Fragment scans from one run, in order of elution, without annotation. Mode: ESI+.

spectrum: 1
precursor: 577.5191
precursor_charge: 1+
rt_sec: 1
x: [135.0474, 137.0990, 149.1110, 151.1582, 163.0782, 165.1248, 177.1560, 221.1874, 239.0572, 247.2173, 264.2091, 265.1853, 313.1958, 319.3403, 321.1787, 354.9933, 415.1546, 503.4737]
relInt: [8.1, 6.4, 7.9, 6.1, 7.5, 8.3, 3.6, 7.4, 25.2, 33.7, 3.2, 100.0, 36.1, 3.5, 15.4, 4.5, 4.1, 7.3]

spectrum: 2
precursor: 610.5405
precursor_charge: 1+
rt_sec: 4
x: [220.9941, 267.0698, 280.9999, 311.2514, 313.2664, 337.2579, 339.2430, 354.9602, 356.1618, 371.0065, 575.3986, 592.1280, 592.9692, 593.6759]
relInt: [3.3, 7.5, 7.4, 5.5, 28.1, 17.8, 6.8, 100.0, 3.1, 4.9, 37.9, 3.7, 8.2, 9.5]

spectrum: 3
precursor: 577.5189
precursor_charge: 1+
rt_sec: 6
x: [135.0874, 137.1344, 149.1622, 151.0636, 153.0768, 163.1912, 165.2058, 177.1488, 221.1740, 239.0403, 247.1832, 264.1277, 265.1805, 297.2925, 313.2517, 319.2378, 320.1994, 321.2204, 341.1888, 354.9956, 503.5014]
relInt: [13.1, 6.5, 11.6, 5.3, 5.8, 6.0, 7.0, 3.1, 5.9, 29.9, 22.1, 5.2, 100.0, 3.4, 31.4, 3.6, 3.2, 13.5, 3.4, 4.7, 13.0]

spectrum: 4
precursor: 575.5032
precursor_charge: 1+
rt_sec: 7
x: [135.1012, 137.1222, 147.0757, 149.1635, 163.1198, 175.0891, 177.1644, 191.0842, 219.1662, 221.1743, 235.2590, 237.1443, 239.0906, 245.1289, 263.2596, 265.2133, 311.2090, 313.2087, 319.2328, 339.2833, 483.4219, 501.5441]
relInt: [15.2, 7.9, 7.9, 22.4, 22.7, 19.5, 13.4, 7.6, 9.9, 7.5, 7.6, 26.8, 30.9, 26.9, 56.2, 29.9, 16.5, 92.9, 100.0, 34.5, 9.6, 12.0]

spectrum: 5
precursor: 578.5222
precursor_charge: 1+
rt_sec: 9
x: [135.0875, 137.0817, 149.0297, 151.0186, 163.1908, 165.1578, 221.1945, 239.0744, 240.1988, 247.1479, 248.2419, 265.1559, 266.2768, 298.2581, 313.1793, 314.3683, 321.3157, 322.3487, 489.9123, 504.4736, 509.7113, 560.7820]
relInt: [9.3, 6.7, 15.7, 8.2, 8.8, 8.9, 6.1, 18.3, 18.2, 27.1, 25.0, 100.0, 75.5, 4.6, 22.4, 25.5, 15.7, 12.5, 7.3, 30.1, 5.6, 13.9]

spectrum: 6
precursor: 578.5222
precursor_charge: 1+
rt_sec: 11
x: [135.1521, 149.1603, 151.1313, 163.0838, 165.1481, 221.1056, 239.1721, 240.1176, 247.2974, 248.2103, 265.1348, 266.1482, 281.2612, 313.2965, 314.3020, 321.2223, 322.3583, 356.0396, 370.3782, 504.4626, 559.7280, 560.5461]
relInt: [15.3, 11.6, 10.2, 6.1, 11.9, 9.5, 22.3, 11.2, 27.6, 34.4, 100.0, 91.4, 4.8, 35.1, 50.2, 19.6, 15.7, 10.5, 4.7, 22.5, 13.2, 11.3]

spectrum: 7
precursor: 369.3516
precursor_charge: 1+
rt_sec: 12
x: [135.0119, 147.0306, 149.1278, 161.0227, 175.1318, 189.1715, 203.1889, 205.1359, 215.1007, 217.1267, 219.2326, 229.2079, 233.1561, 243.0925, 247.1095, 257.1187, 259.1618, 273.2395, 287.2004, 327.0085, 328.0356, 350.9527]
relInt: [63.8, 46.2, 23.7, 66.7, 24.8, 44.1, 44.3, 17.5, 32.3, 20.5, 20.9, 28.4, 62.2, 100.0, 22.3, 39.0, 48.0, 26.4, 47.1, 18.4, 19.6, 19.3]

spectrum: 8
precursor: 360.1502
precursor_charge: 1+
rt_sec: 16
x: [179.9963, 198.0176, 258.8248, 288.8561, 306.7616, 324.0686, 324.7808, 341.8446, 342.7601]
relInt: [6.0, 6.8, 3.1, 13.5, 13.9, 9.7, 100.0, 6.0, 98.9]

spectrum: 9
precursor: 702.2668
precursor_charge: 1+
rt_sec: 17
x: [227.1740, 318.0010, 437.0468, 463.2248, 481.3737, 492.2535, 503.3139, 525.2053, 539.3485, 541.3687, 599.4107, 622.3084, 640.2330, 643.0568, 658.2115, 659.5928, 666.6469, 670.2151, 673.1424, 683.2821, 684.2410, 685.2919]
relInt: [55.2, 23.3, 4.1, 18.9, 5.4, 10.5, 4.5, 31.0, 24.2, 5.9, 4.5, 5.8, 13.4, 11.4, 18.0, 5.9, 7.3, 9.2, 11.4, 6.8, 77.2, 100.0]

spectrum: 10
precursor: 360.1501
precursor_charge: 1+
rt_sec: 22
x: [162.8796, 179.9545, 197.9561, 271.9948, 276.9616, 288.9172, 306.7223, 315.9343, 324.7548, 342.7141]
relInt: [3.0, 5.3, 8.0, 3.9, 3.3, 12.2, 13.1, 19.5, 100.0, 99.3]

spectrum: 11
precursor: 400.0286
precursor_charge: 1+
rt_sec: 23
x: [201.0032, 210.9103, 266.2036, 269.2469, 299.1559, 311.3555, 336.0021, 340.0911, 341.1790, 353.3165, 354.1334, 355.0265, 356.0646, 371.3317, 381.2040, 382.2539, 382.8743]
relInt: [3.3, 25.6, 3.3, 4.2, 3.1, 14.7, 6.7, 7.8, 10.8, 4.9, 3.7, 4.5, 22.7, 3.6, 28.3, 43.6, 100.0]

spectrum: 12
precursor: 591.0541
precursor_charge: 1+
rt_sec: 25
x: [177.0650, 221.0394, 248.8757, 265.1254, 309.0486, 353.0027, 397.0375, 441.1979, 459.0468, 485.1042, 503.2653, 546.3278, 547.2141, 568.2765, 572.1978, 573.2162, 574.3163]
relInt: [14.8, 6.6, 100.0, 6.1, 8.3, 6.9, 6.5, 3.2, 8.1, 4.2, 6.9, 5.1, 9.1, 5.7, 8.2, 29.6, 5.3]

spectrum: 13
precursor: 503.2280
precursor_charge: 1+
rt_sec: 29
x: [132.9566, 177.0644, 221.0313, 249.1012, 265.1915, 267.0717, 280.9868, 309.1196, 327.2427, 341.0816, 353.2457, 361.2725, 362.2490, 397.1972, 413.1531, 415.2113, 431.1710, 449.1278, 459.2022, 467.0026, 484.2808, 485.1360]
relInt: [33.1, 23.2, 21.4, 8.1, 11.1, 8.9, 60.5, 9.0, 7.8, 8.6, 6.5, 12.0, 33.6, 8.6, 6.3, 28.7, 13.8, 19.3, 20.8, 46.8, 7.4, 100.0]

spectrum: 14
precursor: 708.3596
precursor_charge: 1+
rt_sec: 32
x: [204.0890, 206.0391, 628.2921, 646.2890, 690.2590, 691.0335]
relInt: [3.1, 15.3, 9.7, 100.0, 65.1, 3.1]

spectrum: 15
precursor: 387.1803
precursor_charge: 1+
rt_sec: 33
x: [96.9966, 104.9738, 108.9989, 118.9491, 126.9171, 137.0295, 144.9787, 233.0813, 262.9170, 265.0505, 280.9590, 369.0840]
relInt: [5.5, 100.0, 3.3, 8.8, 19.6, 3.1, 4.9, 4.5, 14.8, 10.1, 29.8, 5.5]

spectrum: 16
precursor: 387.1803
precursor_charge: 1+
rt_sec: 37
x: [96.9101, 104.9627, 118.9299, 126.9205, 136.9670, 144.9290, 232.9821, 244.9295, 262.9508, 265.0645, 280.9792, 369.1051]
relInt: [4.9, 100.0, 9.0, 17.5, 3.3, 5.8, 3.5, 3.7, 14.9, 9.0, 29.3, 4.8]

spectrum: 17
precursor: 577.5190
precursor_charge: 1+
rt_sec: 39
x: [135.0641, 136.9605, 149.1142, 151.0591, 163.0993, 165.1540, 177.1063, 191.1502, 221.1327, 239.0482, 247.1493, 264.1965, 265.1570, 297.3376, 313.2126, 321.2197, 339.2933, 415.1196, 503.5606, 521.3061, 559.2451, 560.1116]
relInt: [8.9, 6.4, 11.7, 8.9, 7.2, 8.2, 5.8, 4.8, 9.5, 30.7, 30.8, 3.6, 100.0, 3.8, 39.1, 16.3, 3.4, 3.4, 13.7, 3.5, 5.2, 14.0]

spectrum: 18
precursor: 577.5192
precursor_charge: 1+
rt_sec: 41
x: [134.9984, 137.1005, 149.1516, 151.0923, 163.1895, 165.1519, 177.2069, 179.2268, 191.2177, 221.1754, 239.1351, 247.1940, 265.2761, 313.1982, 320.3209, 321.3167, 337.3138, 355.0565, 503.4529, 559.3112, 560.2544, 568.2768]
relInt: [14.8, 6.4, 15.0, 8.0, 10.3, 8.9, 3.3, 3.3, 8.3, 8.8, 38.3, 32.8, 100.0, 41.5, 4.3, 18.9, 3.6, 6.2, 13.2, 12.7, 17.1, 4.5]

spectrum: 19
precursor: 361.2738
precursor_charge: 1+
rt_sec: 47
x: [90.9336, 104.9720, 117.0024, 118.9988, 128.9368, 130.9914, 132.9852, 145.0075, 147.0246, 156.9984, 159.0093, 161.0168, 171.0345, 175.0771, 185.0498, 187.0721, 199.0734, 201.0792, 203.0962, 269.1699, 271.1371, 287.1686]
relInt: [13.5, 13.2, 17.2, 19.1, 13.3, 23.0, 16.4, 11.4, 11.4, 17.6, 10.0, 11.2, 24.7, 11.0, 15.6, 12.1, 12.8, 12.7, 62.1, 100.0, 10.4, 15.9]

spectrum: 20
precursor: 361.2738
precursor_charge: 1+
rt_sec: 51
x: [90.9058, 104.9673, 116.9667, 119.0135, 128.9586, 130.9952, 132.9864, 145.0046, 147.0186, 157.0078, 159.0373, 161.0593, 171.0423, 175.0725, 185.0693, 187.0756, 199.0679, 201.1284, 203.0837, 213.0430, 269.1630, 287.1818]
relInt: [9.9, 11.4, 16.6, 20.3, 14.3, 21.1, 15.0, 9.6, 11.4, 19.2, 9.8, 10.9, 23.6, 11.0, 18.2, 11.7, 13.3, 14.5, 64.1, 10.2, 100.0, 16.5]

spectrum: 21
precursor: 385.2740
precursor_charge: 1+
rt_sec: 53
x: [90.9355, 104.9582, 106.9390, 116.9800, 119.0003, 120.9913, 129.0550, 131.0000, 133.0699, 135.0947, 143.0072, 144.9894, 147.0167, 157.0026, 159.0249, 161.0379, 169.0023, 170.9910, 173.0567, 183.0317, 185.0498, 187.0332]
relInt: [60.2, 64.4, 38.7, 60.1, 62.9, 38.5, 57.7, 100.0, 59.7, 36.4, 56.3, 76.2, 44.2, 45.3, 61.0, 48.1, 39.3, 46.9, 46.6, 49.6, 44.5, 40.0]

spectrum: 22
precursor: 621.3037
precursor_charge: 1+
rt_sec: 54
x: [269.2604, 287.1183, 335.0989, 361.2144, 585.3961, 602.5421, 603.2173, 604.2839]
relInt: [10.7, 7.7, 4.9, 46.5, 3.4, 20.4, 100.0, 10.7]

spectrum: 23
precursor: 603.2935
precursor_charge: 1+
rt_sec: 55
x: [154.8915, 185.1608, 189.1962, 199.1956, 203.1571, 259.2722, 261.0659, 265.1591, 269.1879, 287.1884, 298.9670, 317.0611, 335.0916, 339.3346, 343.1787, 361.1827, 441.2012, 449.1991, 585.1762]
relInt: [6.1, 3.6, 5.4, 4.3, 5.3, 4.3, 3.4, 12.5, 91.2, 70.0, 3.6, 26.5, 10.0, 6.0, 6.8, 100.0, 14.5, 3.4, 43.1]

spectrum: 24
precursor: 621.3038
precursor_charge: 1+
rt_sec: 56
x: [269.2546, 287.0812, 335.0315, 361.2065, 584.9675, 603.1397, 604.3287]
relInt: [12.1, 9.1, 4.9, 44.8, 3.9, 100.0, 5.4]

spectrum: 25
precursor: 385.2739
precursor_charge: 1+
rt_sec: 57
x: [90.9518, 92.9669, 104.9570, 106.9746, 116.9647, 118.9905, 121.0004, 128.9769, 130.9981, 132.9859, 142.9973, 144.9854, 147.0009, 157.0155, 159.0309, 161.0977, 169.0197, 171.0120, 173.0672, 183.0309, 185.0281, 187.0904]
relInt: [63.1, 42.8, 66.9, 44.0, 65.5, 70.8, 42.2, 62.9, 100.0, 69.5, 58.3, 85.6, 53.0, 60.1, 69.2, 49.0, 51.9, 68.9, 52.9, 43.4, 45.9, 42.3]

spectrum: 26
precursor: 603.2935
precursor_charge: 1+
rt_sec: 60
x: [154.9656, 185.1275, 189.1264, 203.1606, 213.0383, 245.1903, 247.2771, 259.2119, 261.0999, 265.1744, 269.1615, 287.1781, 316.9873, 335.0785, 339.2131, 343.3180, 361.1868, 441.2403, 449.2785, 584.5307, 585.2535]
relInt: [4.8, 3.6, 4.3, 6.5, 3.0, 3.7, 5.9, 5.8, 5.1, 19.9, 86.6, 68.8, 27.1, 9.6, 10.0, 4.2, 100.0, 10.4, 3.1, 3.7, 45.3]

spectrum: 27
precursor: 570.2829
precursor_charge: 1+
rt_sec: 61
x: [227.1832, 293.1606, 311.1680, 385.2085, 398.3190, 465.1877, 509.2320, 552.0947]
relInt: [3.3, 11.4, 20.0, 54.0, 3.9, 8.0, 4.5, 100.0]

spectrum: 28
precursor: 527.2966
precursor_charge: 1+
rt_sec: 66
x: [312.2368, 385.2026, 386.2188, 466.3133, 509.1518]
relInt: [4.2, 13.6, 94.1, 3.8, 100.0]

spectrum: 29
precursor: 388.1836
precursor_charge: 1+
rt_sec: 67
x: [96.9073, 104.9671, 105.9931, 118.9732, 119.9689, 125.9330, 126.9201, 127.9345, 137.0334, 144.9309, 233.0052, 234.1620, 245.1481, 246.0128, 263.0471, 263.9282, 265.0582, 266.0184, 281.0440, 281.9708, 370.0786, 371.1440]
relInt: [5.9, 100.0, 58.4, 12.2, 4.8, 7.0, 18.3, 9.2, 4.5, 8.2, 3.5, 5.3, 4.6, 3.4, 14.6, 15.0, 6.0, 8.6, 19.3, 32.4, 6.6, 4.4]

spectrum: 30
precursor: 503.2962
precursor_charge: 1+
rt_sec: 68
x: [270.1659, 361.2278, 362.1970, 442.1416, 485.1312]
relInt: [3.2, 11.5, 100.0, 4.8, 43.6]

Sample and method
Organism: Mus musculus
Mass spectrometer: LTQ-FT Thermo Scientific
Study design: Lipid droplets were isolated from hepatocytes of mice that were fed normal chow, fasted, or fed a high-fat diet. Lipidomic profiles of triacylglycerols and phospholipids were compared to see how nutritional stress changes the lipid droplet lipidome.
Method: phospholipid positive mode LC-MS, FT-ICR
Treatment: fasted, normal chow diet
Genotype: wild type
Material: hepatocyte lipid droplets
Project: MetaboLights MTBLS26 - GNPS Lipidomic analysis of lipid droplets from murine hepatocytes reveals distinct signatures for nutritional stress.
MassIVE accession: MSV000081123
